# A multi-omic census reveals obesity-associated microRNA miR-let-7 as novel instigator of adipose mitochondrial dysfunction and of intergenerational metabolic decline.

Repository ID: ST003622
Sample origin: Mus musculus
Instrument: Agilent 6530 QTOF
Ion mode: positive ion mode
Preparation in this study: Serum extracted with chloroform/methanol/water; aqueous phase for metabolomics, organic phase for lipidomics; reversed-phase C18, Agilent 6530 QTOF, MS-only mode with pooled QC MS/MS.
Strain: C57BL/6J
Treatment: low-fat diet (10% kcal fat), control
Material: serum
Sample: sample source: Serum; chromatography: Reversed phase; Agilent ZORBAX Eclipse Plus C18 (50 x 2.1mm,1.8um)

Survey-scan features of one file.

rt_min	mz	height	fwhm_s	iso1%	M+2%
1.41	294.102	4.3e3	2	-	-
1.41	287.980	8.2e3	4	15	-
1.42	236.999	2.2e4	4	-	-
1.42	193.119	4.8e3	2	23	-
1.43	290.135	1.0e4	2	-	-
1.43	162.112	7.1e3	4	-	-
1.44	198.039	6.5e3	2	-	-
1.44	129.052	9.5e3	2	-	-
1.44	135.003	8.6e3	3	-	-
1.46	385.129	6.4e3	2	17	-
1.46	657.122	5.9e3	3	28	21
1.46	248.150	4.8e4	2	12	2
1.47	635.140	4.4e4	3	27	-
1.47	651.112	5.5e3	4	-	-
1.47	613.160	3.8e5	2	25	14
1.47	307.085	3.3e5	3	27	-
1.47	484.117	9.2e3	3	23	15
1.47	334.046	4.9e3	2	28	-
1.48	262.129	1.4e4	3	-	-
1.48	637.133	8.6e3	3	30	11
1.48	667.077	7.3e3	4	38	29
1.48	202.118	6.0e3	6	-	-
1.49	233.113	4.4e3	2	-	-
1.50	130.050	2.0e5	3	6	-
1.50	153.041	7.4e4	3	7	1
1.50	259.093	1.5e4	2	11	-
1.50	152.032	9.9e3	3	-	-
1.50	84.045	7.7e3	2	-	-
1.50	175.022	4.9e3	2	-	-
1.50	263.124	5.7e3	2	-	-
1.51	184.058	5.2e3	3	-	-
1.52	162.076	4.5e3	4	-	-
1.53	203.053	5.3e3	14	-	-
1.57	154.048	8.1e3	3	-	-
1.57	388.110	7.1e3	3	39	-
1.57	114.065	5.5e3	13	-	-
1.58	140.068	5.5e3	8	11	-
1.59	113.035	4.6e4	3	-	-
1.59	245.078	1.9e4	3	13	-
1.59	267.059	7.6e3	2	-	-
1.59	114.061	5.4e3	2	-	-
1.60	87.045	9.7e3	3	9	-
1.60	212.053	4.9e3	3	12	-
1.60	190.071	4.9e3	2	-	-
1.61	248.150	7.4e4	3	12	2
1.61	344.135	6.7e3	3	19	-
1.64	204.130	2.5e4	2	12	2
1.64	339.156	1.4e5	3	19	3
1.64	361.138	5.8e3	3	18	-
1.66	261.145	1.7e4	2	14	-
1.67	119.050	8.7e3	3	-	-
1.68	182.082	8.4e5	3	10	1
1.68	165.055	9.8e4	3	10	-
1.68	136.076	7.9e4	3	10	-
1.68	123.045	1.9e4	3	8	-
1.68	204.063	7.9e3	3	-	-
1.68	147.044	6.7e3	3	-	-
1.68	278.125	5.9e3	3	15	-
1.68	147.073	4.3e3	5	-	-
1.70	248.150	3.8e4	3	14	2
1.71	158.003	5.3e3	14	-	-
1.71	182.985	4.7e3	16	-	-
1.73	141.959	8.6e3	17	-	-
1.75	189.074	4.9e3	4	-	-
1.75	100.076	7.5e3	16	8	-
1.79	132.102	1.5e6	3	7	1
1.79	86.097	3.1e5	3	6	-
1.80	162.998	1.1e4	5	6	-
1.80	101.024	1.8e4	4	7	-
1.80	141.016	4.4e3	4	-	-
1.81	261.020	6.8e3	4	-	-
1.81	322.108	5.3e3	2	-	-
1.81	213.980	1.7e4	5	-	-
1.81	279.030	1.0e4	4	-	-
1.81	275.008	6.8e3	4	16	-
1.85	339.156	9.2e4	3	20	3
1.85	245.161	4.3e3	3	-	-
1.86	294.155	2.3e4	3	13	-
1.86	276.144	5.1e3	4	18	-
1.87	268.105	5.2e5	3	13	2
1.87	136.062	4.5e4	3	7	-
1.88	290.086	6.5e3	3	20	-
1.89	233.060	1.1e4	3	11	-
1.89	87.045	1.1e4	3	5	-
1.89	337.108	7.1e3	2	-	-
1.89	200.000	5.2e3	3	13	-
1.89	127.037	5.1e3	3	-	-
1.90	149.019	9.8e3	3	-	-
1.95	132.103	2.0e6	4	7	1
1.95	86.097	3.6e5	4	6	-
1.95	176.066	4.3e3	4	-	-
2.01	922.010	5.2e4	220	-	-
2.03	294.155	2.4e4	5	-	-
2.07	297.072	2.4e4	3	11	-
2.07	275.090	2.0e4	3	-	-
2.07	319.053	1.2e4	3	-	-
2.07	252.145	5.9e3	3	15	-
2.09	306.081	6.4e3	3	-	-
2.10	284.100	2.5e4	3	12	3
2.10	152.057	1.2e4	3	-	-
2.12	137.046	5.7e4	3	8	-
2.12	269.089	2.7e4	3	14	4
2.12	291.070	2.7e4	4	14	-
2.12	559.150	1.5e4	3	29	7
2.13	276.144	6.8e3	4	17	-
2.14	307.046	7.5e3	4	19	-
2.16	106.086	6.9e3	25	-	-
2.19	140.068	5.3e3	19	-	-
2.24	218.139	1.2e5	3	12	1
2.24	222.080	5.8e3	3	13	-
2.29	229.155	8.6e3	3	19	-
2.30	348.177	5.9e4	3	17	3
2.31	464.082	4.4e3	5	18	-
2.41	189.103	9.5e3	3	12	-
2.47	294.017	9.7e3	3	-	-
2.49	268.175	7.4e3	3	16	-
2.50	258.095	4.7e3	3	-	-
2.51	187.058	2.7e4	3	8	-
2.51	165.076	1.1e4	3	10	-
2.51	182.102	9.1e3	3	-	-
2.53	151.096	6.3e4	3	7	1
2.53	168.123	2.1e4	3	8	-
2.54	173.079	1.4e5	4	7	-
2.54	189.053	7.2e3	4	9	9
2.54	89.060	5.7e3	4	-	-
2.55	262.165	8.5e3	4	19	-
2.67	415.118	7.6e3	7	-	-
2.68	118.086	8.0e3	28	10	-
2.69	160.076	2.0e5	4	11	1
2.69	177.103	1.8e5	4	11	-
2.69	353.197	1.2e4	4	24	-
2.70	114.066	5.8e3	52	-	-
2.82	106.086	5.4e3	43	-	-
2.87	339.155	7.9e3	15	18	-
2.89	201.073	1.1e4	3	10	-
2.92	122.093	6.7e3	5	-	-
2.94	158.962	5.0e3	74	-	-
2.98	153.040	7.8e3	4	-	-
2.99	285.083	1.2e4	4	16	-
3.08	189.102	1.2e4	4	16	-
3.12	182.985	8.3e3	105	-	-
3.14	141.959	1.6e4	106	-	-
3.21	125.986	4.5e3	117	-	-
3.23	143.035	9.5e3	150	-	-
3.24	923.012	1.1e4	220	-	-
3.25	247.129	2.0e4	4	15	-
3.26	144.065	5.4e3	4	-	-
3.33	209.092	1.1e4	3	15	-
3.34	121.051	1.1e5	222	-	-
3.35	158.003	8.6e3	115	18	-
3.37	279.101	1.2e4	3	-	-
3.40	233.100	5.5e3	5	8	-
3.46	166.087	1.5e6	3	10	1
3.46	120.081	2.9e5	3	-	-
3.46	103.054	2.0e4	3	11	-
3.46	131.049	1.3e4	3	10	-
3.46	107.050	9.3e3	3	9	-
3.46	149.060	8.6e3	3	13	-
3.46	77.039	8.5e3	3	9	-
3.55	146.081	4.2e4	2	8	-
3.55	76.040	1.6e4	3	-	-
3.56	319.116	7.2e4	2	10	2
3.56	357.069	6.5e3	1	-	-
3.56	406.711	9.7e4	2	42	-
3.56	341.097	4.2e4	2	12	-
3.56	812.413	2.2e4	2	44	-
3.56	363.079	2.1e4	2	13	-
3.56	127.050	1.2e4	2	-	-
3.56	397.706	4.6e3	2	-	-
3.57	328.139	6.2e3	7	20	-
3.60	296.171	7.6e3	2	20	-
3.60	198.074	5.4e3	3	-	-
3.60	308.033	7.2e4	2	7	2
3.61	330.015	1.5e4	3	9	-
3.62	140.068	4.7e3	14	-	-
3.64	191.088	4.5e3	2	-	-
3.64	231.084	1.7e4	2	-	-
3.64	290.160	1.1e4	2	-	-
3.65	312.200	8.2e3	2	14	-
3.65	387.709	5.5e3	2	-	-
3.66	318.151	4.5e3	2	-	-
3.67	311.124	2.4e4	2	15	-
3.67	178.123	5.5e3	11	-	-
3.68	201.074	5.8e3	2	-	-
3.73	302.121	2.0e4	1	9	-
3.73	280.140	5.9e3	1	-	-
3.74	384.114	3.0e4	2	18	-
3.74	216.087	5.8e3	2	-	-
3.75	217.106	3.9e5	2	9	2
3.75	195.123	2.7e5	2	9	1
3.75	212.150	2.9e4	2	9	-
3.75	233.079	1.5e4	3	11	9
3.76	220.118	4.3e4	2	9	-
3.76	242.100	5.7e3	4	-	-
3.77	231.085	1.3e5	2	9	-
3.77	209.102	7.5e4	2	9	2
3.77	226.129	1.6e4	2	-	-
3.77	461.162	9.3e3	1	22	-
3.77	247.058	5.4e3	2	-	-
3.78	483.142	7.1e3	2	-	-
3.78	363.142	7.3e4	2	14	-
3.78	385.123	3.0e4	2	14	-
3.78	253.066	1.5e4	2	-	-
3.79	407.108	5.8e3	2	-	-
3.79	451.132	4.7e3	1	-	-
3.80	340.196	4.3e3	2	-	-
3.80	520.275	8.7e4	2	53	-
3.80	1039.539	6.3e3	2	54	19
3.80	531.265	5.1e3	2	60	-
3.81	232.154	6.7e4	2	13	2
3.82	277.126	4.9e3	3	-	-
3.82	377.122	4.7e3	2	-	-
3.83	279.133	5.5e3	4	-	-
3.83	279.135	4.3e3	3	-	-
3.87	232.155	3.1e5	2	12	1
3.89	122.055	1.2e4	120	7	-
3.89	100.076	8.4e4	11	7	-
3.90	521.223	7.1e3	2	58	-
3.90	89.507	7.0e3	80	-	-
3.91	407.168	7.9e4	2	15	3
3.91	429.150	3.8e4	2	16	5
3.91	451.132	6.7e3	2	20	-
3.91	140.068	5.2e3	4	10	-
3.91	445.121	4.4e3	2	-	-
3.93	346.148	1.7e4	2	14	-
3.93	324.165	4.5e3	2	-	-
3.93	275.111	1.2e4	2	14	-
3.94	367.150	2.4e4	3	18	4
3.94	187.087	1.5e4	2	17	-
3.94	618.308	5.9e3	2	31	-
3.94	298.099	4.7e3	2	-	-
3.96	261.132	4.1e5	2	11	-
3.96	239.150	3.2e5	2	11	2
3.96	256.176	1.5e5	2	11	2
3.96	277.106	2.7e4	2	12	-
3.96	133.086	4.6e3	4	-	-
3.98	245.100	6.4e3	2	-	-
3.99	253.129	6.4e4	2	11	2
3.99	270.155	6.0e4	2	12	2
3.99	275.111	2.4e5	2	11	-
3.99	549.213	8.0e3	1	25	-
3.99	297.092	7.3e3	2	-	-
3.99	527.925	4.9e3	2	-	-
4.00	291.084	2.7e4	2	12	10
4.00	457.217	2.1e4	2	22	-
4.00	790.882	6.0e3	2	98	-
4.00	205.098	1.9e6	2	13	1
4.00	188.071	7.0e5	2	12	1
4.00	409.187	4.9e4	2	25	-
4.00	146.060	3.1e4	2	10	-
4.00	159.092	2.5e4	2	-	-
4.00	132.081	1.9e4	2	-	-
4.00	227.079	1.7e4	2	13	-
4.00	144.080	1.7e4	2	12	-
4.00	243.054	1.6e4	1	-	-
4.00	143.072	1.3e4	2	-	-
4.00	130.065	1.2e4	2	16	-
4.00	118.068	1.0e4	1	-	-
4.00	495.159	7.9e3	2	20	-
4.00	170.060	6.6e3	2	16	-
4.00	667.196	6.2e3	1	44	-
4.00	142.065	5.8e3	2	-	-
4.00	443.237	4.8e3	2	-	-
4.01	451.194	5.2e4	2	19	4
4.01	489.149	9.2e3	2	19	-
4.01	979.949	9.1e3	2	89	-
4.01	117.059	5.7e3	3	-	-
4.01	653.633	5.4e3	2	98	-
4.01	473.176	7.3e4	2	19	5
4.03	898.921	2.3e5	2	93	-
4.03	925.879	7.7e3	2	87	-
4.03	599.617	2.6e5	2	95	-
4.03	909.910	1.4e4	2	105	-
4.03	617.591	7.7e3	2	71	-
4.03	289.090	7.1e3	2	-	-
4.03	463.445	5.1e3	3	50	-
4.03	463.696	4.5e3	2	-	-
4.04	607.605	4.6e3	2	77	-
4.05	914.506	5.7e3	2	43	-
4.05	465.175	4.9e3	3	-	-
4.05	848.394	8.2e3	2	87	-
4.05	457.758	7.5e3	2	49	-
4.06	261.145	7.1e4	2	12	-
4.06	565.933	1.4e4	2	85	-
4.06	390.174	5.1e3	2	29	-
4.06	368.190	4.6e3	1	-	-
4.07	344.211	4.5e3	2	34	-
4.07	118.086	4.5e3	3	-	-
4.08	849.346	2.1e4	2	82	-
4.08	367.150	1.9e4	2	-	-
4.08	889.321	1.4e4	2	92	-
4.08	900.315	8.9e3	2	85	-
4.09	495.220	4.7e4	2	20	4
4.09	517.202	3.7e4	2	22	5
4.10	300.203	2.7e5	2	14	3
4.10	305.158	2.3e5	2	13	2
4.10	283.176	1.3e5	2	13	2
4.10	321.131	1.9e4	2	16	10
4.10	318.169	1.5e4	2	55	-
4.10	476.749	8.2e3	2	57	-
4.11	196.097	4.3e3	2	16	-
4.14	319.137	1.9e5	2	13	3
4.14	314.182	1.3e5	2	13	3
4.14	297.155	4.4e4	2	13	-
4.14	335.110	1.6e4	2	13	-
4.14	341.119	1.3e4	2	13	-
4.14	407.159	8.1e3	2	20	-
4.14	284.173	4.4e3	1	24	-
4.14	289.126	9.4e3	2	16	-
4.16	556.272	1.9e4	2	24	6
4.16	231.121	6.6e3	2	-	-
4.16	209.138	6.6e3	2	-	-
4.16	158.082	4.8e3	2	-	-
4.17	539.246	4.3e4	2	24	5
4.17	561.229	4.3e4	2	22	6
4.17	295.130	2.1e4	2	17	-
4.19	232.095	1.5e4	2	-	-
4.20	210.113	1.2e4	2	-	-
4.20	192.070	5.6e3	2	-	-
4.20	344.229	2.6e5	2	16	3
4.20	349.184	9.8e4	2	15	3
4.20	327.202	4.1e4	2	16	3
4.20	318.199	1.3e4	2	-	-
4.20	365.157	1.3e4	2	18	-
4.20	901.896	1.1e4	2	95	-
4.20	114.088	4.5e3	3	-	-
4.21	712.831	9.3e3	2	71	-
4.21	246.171	1.1e4	2	-	-
4.22	820.870	2.7e5	2	85	-
4.22	831.859	2.1e4	2	83	-
4.22	476.271	1.3e4	2	23	-
4.22	547.582	1.0e4	2	76	-
4.23	771.294	4.7e4	3	74	-
4.23	605.254	2.6e4	2	28	7
4.23	782.284	6.7e3	3	78	-
4.23	823.254	6.2e3	4	65	26
4.23	811.271	5.8e3	3	77	-
4.23	830.246	4.6e3	3	81	-
4.24	583.272	1.5e4	2	28	8
4.24	600.299	1.4e4	2	25	-
4.24	838.232	8.2e3	3	75	-
4.24	358.208	1.1e5	2	16	4
4.24	363.163	9.1e4	2	15	4
4.24	341.181	1.4e4	2	-	-
4.24	729.369	1.1e4	2	75	-
4.24	547.309	4.6e3	2	-	-
4.25	379.137	1.0e4	2	15	-
4.25	160.097	5.0e3	2	-	-
4.26	246.171	1.4e4	2	17	-
4.26	328.197	7.0e3	2	14	-
4.26	333.152	5.5e3	2	14	-
4.26	770.345	1.4e4	2	82	-
4.26	317.122	6.5e3	2	21	-
4.27	130.159	1.9e4	4	10	-
4.27	276.127	1.3e4	2	15	6
4.27	577.766	1.0e4	2	56	-
4.27	419.729	5.6e3	2	39	-
4.27	217.098	2.3e4	2	14	-
4.29	388.255	1.3e5	2	18	3
4.29	393.210	4.1e4	2	18	-
4.29	649.281	1.6e4	2	26	8
4.29	627.298	1.5e4	2	28	8
4.29	644.325	1.4e4	2	27	10
4.29	371.228	1.3e4	2	-	-
4.29	409.184	6.4e3	2	-	-
4.30	141.959	6.1e3	31	7	-
4.31	270.192	1.1e4	2	14	-
4.31	275.146	9.1e3	2	-	-
4.31	253.164	5.7e3	2	16	-
4.32	100.076	1.7e4	32	-	-
4.32	334.141	7.2e3	2	22	-
4.32	423.162	6.5e3	3	-	-
4.33	402.234	8.6e4	2	18	4
4.33	407.189	4.8e4	2	16	-
4.33	260.090	2.5e4	3	18	-
4.33	220.097	1.9e4	2	13	-
4.33	429.171	9.5e3	2	-	-
4.33	497.190	8.5e3	2	36	9
4.33	423.164	7.9e3	2	-	-
4.33	385.207	7.9e3	2	-	-
4.34	688.350	8.5e3	2	27	6
4.34	347.159	7.5e3	2	31	-
4.34	693.307	6.8e3	2	28	8
4.34	671.324	5.1e3	2	35	-
4.34	336.167	4.8e3	2	29	-
4.35	372.222	7.4e3	2	20	-
4.36	166.086	1.1e4	2	13	-
4.36	432.280	6.2e4	2	21	4
4.36	437.235	1.9e4	2	19	-
4.36	308.033	1.8e4	2	-	-
4.36	330.014	8.6e3	2	-	-
4.36	160.098	6.9e3	1	-	-
4.36	415.254	4.9e3	2	-	-
4.37	361.148	6.2e3	2	19	-
4.37	356.192	5.2e3	2	16	-
4.38	122.059	5.0e4	2	8	-
4.38	160.133	1.7e4	2	10	-
4.39	369.172	6.3e3	2	31	-
4.39	366.693	5.9e3	2	34	-
4.40	358.183	4.4e3	2	-	-
